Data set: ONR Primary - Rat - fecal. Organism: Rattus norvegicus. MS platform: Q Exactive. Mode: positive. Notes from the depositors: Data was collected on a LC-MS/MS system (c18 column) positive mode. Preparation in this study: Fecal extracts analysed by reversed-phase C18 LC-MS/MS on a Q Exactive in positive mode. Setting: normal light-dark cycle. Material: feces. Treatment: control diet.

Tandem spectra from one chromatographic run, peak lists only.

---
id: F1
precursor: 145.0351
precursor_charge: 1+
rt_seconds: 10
mz_values: [62.930,84.960,97.008,102.971,121.966,122.019,126.955]
intensity_values: [66,641,75,98,340,999,54]

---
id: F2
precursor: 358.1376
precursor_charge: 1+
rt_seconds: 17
mz_values: [70.066,84.081,128.071,129.103,229.005,344.822,358.138]
intensity_values: [84,65,68,82,131,78,999]

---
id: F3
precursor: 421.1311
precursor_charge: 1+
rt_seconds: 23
mz_values: [56.359,57.118,70.253,85.230,117.801,126.216,128.255,146.775,222.481,386.504,421.132]
intensity_values: [15,16,17,20,21,18,19,28,20,20,999]

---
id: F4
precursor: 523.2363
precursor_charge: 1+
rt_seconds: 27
mz_values: [69.979,74.074,75.966,89.028,97.069,159.208,165.122,206.855,363.163,523.236]
intensity_values: [29,26,27,28,29,34,31,33,308,999]

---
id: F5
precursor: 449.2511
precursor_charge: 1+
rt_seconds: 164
mz_values: [66.013,70.065,72.081,86.097,146.165,180.101,235.824,449.251]
intensity_values: [49,86,74,125,153,94,76,999]

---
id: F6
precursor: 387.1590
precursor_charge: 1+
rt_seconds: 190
mz_values: [166.086,180.102,181.106,305.185]
intensity_values: [125,999,42,83]

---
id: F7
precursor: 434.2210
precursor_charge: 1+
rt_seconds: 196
mz_values: [70.066,133.102,197.133,229.196,253.195,271.206,287.202,299.200,300.204,301.217,317.210,381.173]
intensity_values: [42,46,41,143,271,424,49,999,89,109,189,50]

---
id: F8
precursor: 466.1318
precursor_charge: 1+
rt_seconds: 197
mz_values: [52.010,61.008,82.024,86.097,163.006,236.061,254.070,343.134,361.144,362.153,379.157]
intensity_values: [48,49,60,126,65,266,526,257,999,70,419]

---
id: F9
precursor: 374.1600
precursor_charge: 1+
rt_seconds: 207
mz_values: [213.128,241.123,259.133,293.122,321.116,339.127,340.129,357.137,374.163]
intensity_values: [117,379,520,58,308,999,121,119,71]

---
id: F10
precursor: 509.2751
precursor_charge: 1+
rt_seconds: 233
mz_values: [144.081,168.102,180.102,181.105,217.098,293.185,305.184]
intensity_values: [279,143,999,61,91,63,54]

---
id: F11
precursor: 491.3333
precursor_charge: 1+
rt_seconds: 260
mz_values: [95.086,104.876,105.071,109.102,125.097,161.859,214.101,255.229,277.864,473.926,491.338]
intensity_values: [70,56,87,70,87,82,66,66,71,66,999]

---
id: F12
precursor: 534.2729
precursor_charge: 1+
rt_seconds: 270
mz_values: [84.960,111.917,142.066,313.876,339.180,362.233,411.222,429.232,447.242,448.247,465.254,466.255,493.248,511.258]
intensity_values: [111,59,49,64,66,650,131,642,999,131,768,95,254,787]

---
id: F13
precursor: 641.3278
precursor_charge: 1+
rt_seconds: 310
mz_values: [212.066,224.066,225.069,315.167,337.150,338.153,349.150]
intensity_values: [344,999,53,198,653,44,116]

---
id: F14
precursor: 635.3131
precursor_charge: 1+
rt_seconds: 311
mz_values: [180.103,224.060,242.071,331.134,343.142,349.144,350.149,367.154,385.145,456.216,510.225]
intensity_values: [60,177,50,158,50,999,96,232,75,94,109]

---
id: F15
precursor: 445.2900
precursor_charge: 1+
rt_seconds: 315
mz_values: [50.937,53.971,69.070,71.961,81.070,83.086,84.870,93.070,95.086,97.065,107.085,109.101,121.101,135.117,147.117,149.097,149.133,157.101,159.117,197.133,381.279,392.761,399.290,427.280,445.295]
intensity_values: [55,46,52,55,70,64,53,132,149,64,152,103,89,102,77,68,62,62,88,71,88,64,71,93,999]

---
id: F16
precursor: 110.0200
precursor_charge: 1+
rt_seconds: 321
mz_values: [67.055,77.999,81.070,87.004,88.004,96.009,97.009]
intensity_values: [122,106,41,999,62,109,47]

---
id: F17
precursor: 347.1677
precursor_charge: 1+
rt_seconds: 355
mz_values: [80.948,90.021,121.101,135.118,135.131,137.869,151.075,165.090,179.054,191.107,280.131,299.201,347.167]
intensity_values: [225,43,105,42,47,46,68,55,52,102,54,68,999]

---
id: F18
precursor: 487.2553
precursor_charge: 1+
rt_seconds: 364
mz_values: [80.948]
intensity_values: [999]

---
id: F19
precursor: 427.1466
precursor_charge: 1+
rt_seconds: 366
mz_values: [101.861,109.102,113.989,149.096,155.945,159.118,195.004,359.160,360.161,415.425]
intensity_values: [52,45,42,309,46,49,43,999,55,51]

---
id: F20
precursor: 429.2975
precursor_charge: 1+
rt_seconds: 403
mz_values: [149.096,153.077,160.086,429.297]
intensity_values: [132,20,19,999]

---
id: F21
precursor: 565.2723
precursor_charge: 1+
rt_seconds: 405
mz_values: [64.978,90.977,158.964,429.298,430.303]
intensity_values: [146,40,535,999,149]

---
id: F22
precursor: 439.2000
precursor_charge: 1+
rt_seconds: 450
mz_values: [57.980,63.019,89.060,90.923,131.172,135.958,307.114,398.179,416.188,417.191]
intensity_values: [52,56,90,58,66,70,83,137,999,89]

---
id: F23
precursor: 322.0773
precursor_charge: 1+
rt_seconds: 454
mz_values: [281.051,283.030,299.062,300.062]
intensity_values: [121,172,999,175]

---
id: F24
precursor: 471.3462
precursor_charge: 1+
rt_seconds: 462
mz_values: [123.042,179.104,353.282,354.290,397.308,453.334,454.338,471.345]
intensity_values: [43,999,78,328,87,373,70,588]

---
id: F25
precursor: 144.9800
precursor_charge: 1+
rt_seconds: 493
mz_values: [62.929,103.956,121.966,144.982]
intensity_values: [188,129,999,55]

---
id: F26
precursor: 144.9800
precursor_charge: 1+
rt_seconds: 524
mz_values: [62.930,103.956,121.966,144.982]
intensity_values: [168,126,999,52]

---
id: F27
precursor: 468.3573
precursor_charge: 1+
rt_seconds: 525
mz_values: [105.895,184.890,186.065,255.014,305.281,468.358]
intensity_values: [17,19,110,19,89,999]

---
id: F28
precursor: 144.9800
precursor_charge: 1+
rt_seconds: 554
mz_values: [62.930,103.956,121.966,144.982]
intensity_values: [184,118,999,59]

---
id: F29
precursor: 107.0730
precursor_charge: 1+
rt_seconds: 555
mz_values: [59.897,79.055,107.073]
intensity_values: [41,97,999]

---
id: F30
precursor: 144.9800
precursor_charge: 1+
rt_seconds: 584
mz_values: [62.929,103.956,121.966,144.982]
intensity_values: [189,136,999,61]

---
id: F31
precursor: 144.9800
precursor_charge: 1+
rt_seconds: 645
mz_values: [62.930,103.956,121.966,144.982]
intensity_values: [194,131,999,62]

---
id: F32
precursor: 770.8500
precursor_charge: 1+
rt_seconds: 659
mz_values: [90.977,110.863,145.850,158.965,226.951,233.011,376.118]
intensity_values: [436,67,63,466,999,74,79]

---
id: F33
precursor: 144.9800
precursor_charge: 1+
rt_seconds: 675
mz_values: [62.929,103.956,121.966,144.982]
intensity_values: [178,124,999,56]

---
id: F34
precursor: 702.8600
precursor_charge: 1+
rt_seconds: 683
mz_values: [90.977,158.964,226.951,423.832,470.731,634.044]
intensity_values: [514,644,999,41,47,46]

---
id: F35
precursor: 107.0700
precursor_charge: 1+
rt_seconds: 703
mz_values: [66.034,79.055,80.050,97.126,107.073]
intensity_values: [68,89,119,57,999]

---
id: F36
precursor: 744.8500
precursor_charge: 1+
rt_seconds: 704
mz_values: [64.978,90.977,200.952,290.817,336.929,609.219]
intensity_values: [494,50,999,43,152,49]

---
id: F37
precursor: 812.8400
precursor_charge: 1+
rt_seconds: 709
mz_values: [64.978,90.977,158.964,200.952,226.952,336.927,404.917]
intensity_values: [552,67,53,999,115,233,48]

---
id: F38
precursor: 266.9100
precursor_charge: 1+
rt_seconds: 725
mz_values: [84.960,123.954,174.900,192.911,202.896,210.922,220.885,220.906,238.916,243.899]
intensity_values: [153,73,89,242,341,72,223,999,106,97]

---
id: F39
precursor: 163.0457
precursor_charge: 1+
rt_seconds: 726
mz_values: [72.938,80.945,82.014,84.960,100.024,113.964,116.966,118.035,121.957,122.019,131.974,138.034,139.982,140.030,140.973,163.046]
intensity_values: [42,66,149,340,675,75,179,196,198,53,46,41,514,999,325,545]

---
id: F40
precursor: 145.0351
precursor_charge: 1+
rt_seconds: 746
mz_values: [62.930,84.960,97.008,103.955,104.009,121.966,122.019,126.956]
intensity_values: [76,284,47,61,40,454,999,50]
